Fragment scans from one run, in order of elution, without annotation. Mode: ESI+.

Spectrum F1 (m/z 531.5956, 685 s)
+ (0-5%)	211.8699 285.8967 290.3472 355.2097 440.8031 457.2720 463.8653 515.2126 517.9929
++ (5-25%)	208.8032 215.0220 235.0218 238.9905 270.9914 272.7718 289.1465 302.9906 330.0732 384.7410 391.0631 396.1149 444.0225 468.0980 469.0543 472.1723 482.9401 487.2117 509.5841 511.2830 513.0612 513.4006 514.3038 515.6926
+++ (25-60%)	449.9851 512.2275
++++ (60-100%)	449.0314

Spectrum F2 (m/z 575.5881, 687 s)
++ (5-25%)	162.9280 185.0435 187.9905 264.9905 273.0503 319.0540 378.9986 379.8799 413.0918 414.2027 421.0978 425.1985 429.0219 447.0400 452.2406 487.2242 490.8863 493.0804 512.9898 519.1154 530.4931 539.2686 542.1617 554.9298 555.2289 557.9361 561.5243 564.6782
+++ (25-60%)	380.1631 393.1432 412.1696 556.1611 557.0576 558.3256 573.5050
++++ (60-100%)	411.1359

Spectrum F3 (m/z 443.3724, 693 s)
++ (5-25%)	146.9906 187.9589 194.9270 217.0526 245.8643 272.7402 282.9902 300.8350 316.7710 377.1472 382.9277 397.0518 429.3649
+++ (25-60%)	171.1469 186.0411 222.8034 242.0219 249.1333 258.1155 261.9908 265.9905 299.9904 306.0841 309.8974 356.8974 383.1251 396.0841 420.1785 424.0436 426.1122 440.5217
++++ (60-100%)	335.0275 363.0217 412.1078 423.0374 425.1357

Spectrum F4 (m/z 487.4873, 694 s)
++ (5-25%)	207.8341 228.8693 229.8657 236.0839 270.0530 328.0222 345.0222 347.1152 355.2715 358.1785 363.0221 400.1467 403.0531 416.3032 418.7405 441.0531 463.1878 465.3367 469.2040 470.8473
+++ (25-60%)	223.8954 238.8599 268.8664 276.8658 305.0840 367.0219 399.2423 401.0452 404.8360 407.2100 410.1154 423.0843 450.4519 451.1785 470.2858
++++ (60-100%)	471.2128

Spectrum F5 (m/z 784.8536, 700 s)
++ (5-25%)	262.0842 350.9748 375.7410 502.1578 575.3217 602.1998 613.3463 619.3329 621.3133 633.2908 643.3481 663.3033 667.2637 693.3246 698.8675 700.2211 700.9719 703.5151 722.4873 726.2292 728.3170 737.1835 753.3841 764.5594 765.1693 765.6072 766.4469 767.2789 767.5597 773.0116 778.5837 780.0389 782.3518
+++ (25-60%)	780.5184 781.4053
++++ (60-100%)	779.5541

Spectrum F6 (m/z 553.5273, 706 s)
+ (0-5%)	161.0340 176.9846 209.1306 210.9407 225.0509 266.9092 271.1557 284.8929 308.9905 318.9417 326.9846 344.9169 358.8034 376.9645 377.8405 391.1779 404.9320 420.1111 421.0195 421.8972 441.1715 449.1075 456.9924 469.9636 483.8342 489.1790 505.0534 508.0849 524.1770 536.9708
++ (5-25%)	168.9103 317.0737 334.9956 419.9332 536.4224
++++ (60-100%)	418.9721

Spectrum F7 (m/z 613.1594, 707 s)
+ (0-5%)	180.9906 235.0147 237.1154 260.9261 306.8907 309.0428 315.0138 346.2440 371.0446 376.9710 377.2164 386.3343 411.9640 415.0760 464.0934 465.0526 473.1168 494.1781 513.3345 529.0132 529.8390 530.0393 530.3580 533.1013 533.8718 550.4918 570.2158 592.1561 593.1830 595.4016 597.1115
++ (5-25%)	396.8813 410.9951 463.0289
+++ (25-60%)	532.0856
++++ (60-100%)	531.1083

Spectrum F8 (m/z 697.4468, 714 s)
+ (0-5%)	309.9797 313.1960 379.0737 384.9756 438.9517 460.9473 599.3890 612.5227 639.9832 641.4080 655.1248 659.1519 674.2459 675.1951 680.2708
++ (5-25%)	312.9999 365.0778 443.9659 457.0756 471.0617 639.3655 640.3041 653.1689 654.3540 678.3578 679.3664 691.5095 692.5078 693.4567 694.4474 695.3840
+++ (25-60%)	442.9985 638.3145 676.3853 677.3627
++++ (60-100%)	637.3281

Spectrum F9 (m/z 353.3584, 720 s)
+ (0-5%)	218.9824
++ (5-25%)	151.0478 282.0528 333.0872 335.0526
+++ (25-60%)	109.0406 292.2093 323.8414 332.9311
++++ (60-100%)	267.0538

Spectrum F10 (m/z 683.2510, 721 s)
++ (5-25%)	264.9548 313.0836 315.0436 352.0855 371.0339 419.3676 425.0300 478.9011 489.1977 515.2137 529.2339 564.1963 573.3035 582.2961 601.4451 609.6680 620.2725 621.3410 662.3581 662.8420 663.2948 664.3797 664.7223 666.5192 681.3663
+++ (25-60%)	487.1456 488.2188 553.2880 554.3076 647.3065 648.3234 665.3586 680.3394
++++ (60-100%)	351.0573 353.0731 575.3291

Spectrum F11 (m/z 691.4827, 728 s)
+++ (25-60%)	237.0530 271.1703 300.9098 322.0218 326.9742 379.0523 453.0531 463.0005 479.0603 523.7884 524.6781 524.9740 525.2430 552.9775 559.2969 567.3288 571.3639 572.2564 574.1167 576.2164 577.1926 602.0551 606.6285 608.2046 608.9705 647.3685 653.3351 658.6309 671.1483 671.6704
++++ (60-100%)	359.0223 671.4120 672.4077 673.4073 688.4202 689.4361

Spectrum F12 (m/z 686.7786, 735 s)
+ (0-5%)	211.0973 220.9565 239.0755 283.0276 299.0859 327.0973 353.0571 372.0276 392.0580 449.2022 480.3030 494.2118 575.2513 576.3347 581.3003 626.3011 667.6859 668.4447 684.4253
++ (5-25%)	222.9898 264.9656 342.9685 371.0385 396.8595 404.9901 415.0948 442.9655 459.9638 574.3362 625.3183 666.5657 667.3471
+++ (25-60%)	459.0448 573.3378 670.3869
++++ (60-100%)	669.4090

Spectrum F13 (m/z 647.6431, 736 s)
++ (5-25%)	220.0217 316.8832 335.0447 348.9719 372.9668 386.0972 405.2374 417.0532 421.1920 427.2108 437.0305 439.3655 445.0992 471.1472 475.0845 485.1905 493.2260 517.2724 549.3657 565.2644 576.4105 581.8029 643.3893 645.5867
+++ (25-60%)	277.0622 529.2329 551.3584 629.2994 630.3536 644.4847 645.3690
++++ (60-100%)	383.1448 530.2338 531.3427 627.4076 628.3878

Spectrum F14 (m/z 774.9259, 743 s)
+ (0-5%)	220.9444 248.7230 255.0846 282.9469 283.9687 298.8997 327.1148 343.1758 353.0052 397.0173 440.7025 440.9911 458.9481 459.1530 484.9706 503.1012 538.3032 548.2795 581.4006 619.3880 625.3439 628.5657 669.2178 669.4520 670.4169 713.4652 714.4859
++ (5-25%)	264.9518 299.0861 308.9826 342.9435 537.2362 547.1829 548.1505
+++ (25-60%)	758.5159
++++ (60-100%)	757.4658

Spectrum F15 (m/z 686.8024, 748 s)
+ (0-5%)	221.0269 222.9621 239.1303 283.0116 298.2443 298.7037 299.1301 308.8026 309.0502 326.9650 342.6539 352.9673 371.0245 386.3044 404.0842 405.1976 414.9946 415.1733 449.2178 450.1590 460.1589 493.1792 511.5868 575.3873 666.4508 666.6899 668.5178 670.0291
++ (5-25%)	264.9313 343.0807 581.3048 625.3378 669.0255
+++ (25-60%)	459.0583 670.3823
++++ (60-100%)	669.4424

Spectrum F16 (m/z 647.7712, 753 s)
++ (5-25%)	487.4279 521.1163 563.0222 563.9615 612.3343 621.2109
+++ (25-60%)	206.8969 258.9889 264.9595 329.1476 333.0456 335.0558 392.9751 419.0010 429.0220 449.4292 480.1156 481.0536 485.2059 486.2853 517.1782 533.2427 557.2717 565.1475 569.2108 579.2235 599.3638 603.2715 603.4445 627.2040 629.4515 630.4120 637.6785
++++ (60-100%)	280.9817 627.3759 628.4853

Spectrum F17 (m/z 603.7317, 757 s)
++ (5-25%)	337.0244 554.0842 558.2054
+++ (25-60%)	257.0215 264.9285 279.9907 305.0217 320.0530 369.9141 377.0091 392.1343 399.1783 419.2100 421.0217 455.2097 457.0843 464.8342 474.0822 492.1781 495.1684 518.9782 521.1295 523.2127 529.2511 534.3975 537.9905 540.2131 543.2754 583.0839 584.0367 601.3267
++++ (60-100%)	441.2011 500.0843 557.1846 559.2565 584.4084

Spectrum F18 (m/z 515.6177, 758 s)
+ (0-5%)	459.8952 472.0922 497.1038 498.1678
++ (5-25%)	286.9266 358.7715 409.1149 425.1769 431.3030 443.1786 469.2725 472.4616 482.0221 495.0847 495.2790
+++ (25-60%)	249.8964 304.9817 394.3975 461.2093 471.1786 480.8346 491.4601 495.5881 495.9938 497.3335
++++ (60-100%)	496.2998

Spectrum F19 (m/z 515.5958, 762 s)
+++ (25-60%)	205.9594 211.0228 257.1137 258.9907 314.9841 337.1006 342.1689 355.0843 356.8782 361.1154 386.9904 393.1165 398.2119 399.0872 401.0612 413.2096 414.1469 422.3234 425.1182 427.0528 440.0531 441.1154 444.9594 446.9279 453.1765 455.2107 469.2276 474.0532 502.4638
++++ (60-100%)	216.0531 256.1815 283.1860 481.1788 495.4563 496.2207 498.1674

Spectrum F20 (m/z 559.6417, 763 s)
++ (5-25%)	287.0194 301.2229 303.0303 318.0390 338.9783 364.0530 391.1194 443.1838 447.0222 478.1773 483.1425 492.1818 496.3567 512.9026 525.2185
+++ (25-60%)	211.0060 319.0348 423.2222 430.9750 445.2461 455.1834 471.2419 474.9859 497.1985 513.2692 515.0754 520.2230 521.2447 539.0919 540.3501 542.2937 543.1575 557.2446
++++ (60-100%)	477.1057 499.1908 541.3012

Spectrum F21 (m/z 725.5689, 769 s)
++ (5-25%)	297.0956 395.0000 396.2320 415.0850 442.8748 443.2695 468.9938 472.0875 509.1786 537.2288 559.3470 563.4014 575.2803 587.3403 592.3064 599.4185 603.9822 627.4280 635.3055 641.2087 642.8044 662.3654 663.2035 671.9968 677.1448 677.9922 699.2719 705.3568 707.4105 709.3680 723.5003
+++ (25-60%)	470.9938 597.3118 666.3730 706.4539
++++ (60-100%)	665.3755

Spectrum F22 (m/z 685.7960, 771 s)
+ (0-5%)	317.0479 343.0990 371.0706 389.0822 405.0394 443.1636 479.1326 506.7430 513.2220 527.2977 541.2385 554.0094 557.1395 559.1910 648.5792 669.0791 683.6620
++ (5-25%)	333.0887 373.0942 451.1248 487.1985 506.2163 507.1948 543.2274 553.2703 554.2870 665.4263 666.2625 666.5256 667.2790 667.6731 668.6326 669.3911 683.3711
++++ (60-100%)	573.3134 575.3201

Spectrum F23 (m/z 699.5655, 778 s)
++ (5-25%)	283.1134 319.8917 339.0238 405.1042 416.1478 443.9593 445.1836 515.2278 543.3463 559.1484 560.5693 585.2782 599.3616 610.2777 615.1971 616.4520 623.4053 627.2576 631.1940 639.6687 640.2615 651.2564 652.1914 653.1035 655.3470 664.6749 680.5156 681.3105 681.5269 683.4158
+++ (25-60%)	442.8618 629.2850 679.4235 682.5851 697.4648
++++ (60-100%)	639.2982

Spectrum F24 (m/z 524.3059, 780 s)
++ (5-25%)	145.0696 177.0225 205.1727 210.9643 213.0232 233.1167 257.3245 269.1068 272.1733 301.0232 301.9141 339.9636 355.0353 363.1700 365.1685 407.2914 410.9559 422.9282 442.4593 464.0674 465.1769 504.0546 506.3100 506.7421
+++ (25-60%)	189.0004 256.9921 300.7847 450.9806 451.1715 452.2041 463.1057 477.1366 479.0844
++++ (60-100%)	282.9890 339.0228 507.3302

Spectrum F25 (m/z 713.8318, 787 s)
+ (0-5%)	252.9311 342.6782 355.0786 429.9975 555.2641 629.4213 632.2100 667.1402 693.3259 694.3630 695.3347 696.2236 697.0790
++ (5-25%)	311.2262 312.9234 399.0584 429.0371 433.0922 457.9867 458.9598 463.1493 471.0351 573.4075 601.2959 602.3565 604.4286 623.4316 651.2432 655.3005 667.3112 697.5483 711.5807
+++ (25-60%)	603.3778 654.3382
++++ (60-100%)	456.9971 653.3397

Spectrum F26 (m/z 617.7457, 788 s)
++ (5-25%)	213.0324 263.0967 285.1476 303.9441 304.9602 319.0948 321.0652 334.0946 336.1661 337.0349 353.2398 422.1222 446.1467 448.9312 454.1854 485.0233 507.2474 515.3598 535.0785 539.2723 542.3656 549.9906 559.2181 571.3423 572.3085 585.3625 591.8029 598.3639 601.2806 612.2100 615.3926
+++ (25-60%)	421.1396 597.3303 600.3671
++++ (60-100%)	320.0925 599.3939

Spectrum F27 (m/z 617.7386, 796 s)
++ (5-25%)	319.0600 321.0690 335.0558 337.1112 343.1387 347.0498 395.0529 400.8031 407.1617 419.0403 421.1630 428.9888 449.1321 474.9599 489.1593 518.2566 533.2048 535.1287 537.0566 555.2863 569.2554 570.1288 571.1685 571.6038 579.8661 581.3187 589.4595 598.3353 600.3673 600.7000 601.2708 610.9622 615.3592
+++ (25-60%)	597.3832 599.3857
++++ (60-100%)	320.0844

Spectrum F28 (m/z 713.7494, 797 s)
++ (5-25%)	283.0800 302.9905 310.0655 371.0540 449.1365 459.0531 475.0638 487.1492 497.2095 510.1576 525.2195 526.4362 555.1522 561.0535 570.3093 573.3242 577.9443 582.3140 595.4313 597.4293 603.3340 617.3511 653.3411 655.3559 666.9653 667.4088 668.1168 670.6154 685.4814 693.5046 694.4837 697.4310 711.5018
+++ (25-60%)	631.1312 695.3157
++++ (60-100%)	601.3717

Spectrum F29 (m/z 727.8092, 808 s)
+ (0-5%)	252.9286 359.1209 368.8680 373.9927 410.9555 412.8937 427.0583 429.0424 449.2489 470.2090 473.1183 489.0508 504.8658 509.2230 517.3516 526.3321 552.1647 564.6171 569.1821 607.3347 611.3159 628.4326 629.3188 669.4417 689.3734 697.8725 708.3903 709.4636 721.5342
++ (5-25%)	311.1638 312.9100 472.0069 669.2980
+++ (25-60%)	668.3202
++++ (60-100%)	471.0173 667.3759

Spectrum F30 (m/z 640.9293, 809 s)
+ (0-5%)	291.3031 312.1196 340.0466 375.0563 405.0726 439.0633 481.1490 493.2385 496.0844 540.1782 576.3846 577.2952 595.4125 601.5267 602.7411 623.2092 639.3808
++ (5-25%)	271.0727 284.1921 292.8351 311.0859 319.1409 410.0883 453.1887 471.1735 492.5538 527.3893 557.0103 557.2319 558.3593 577.8572 621.2976 623.4685 624.0439 638.5090
++++ (60-100%)	283.1377

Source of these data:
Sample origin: Fungi
Instrument: amaZon X
Preparation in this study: Crude extracts of fungal strains in pure culture analysed by UPLC-ESI-MS/MS on an amaZon X ion trap.
Setting: root endosphere isolate
Method: UPLC-ESI-MS/MS, amaZon X
Material: crude extract of pure fungal culture
Title: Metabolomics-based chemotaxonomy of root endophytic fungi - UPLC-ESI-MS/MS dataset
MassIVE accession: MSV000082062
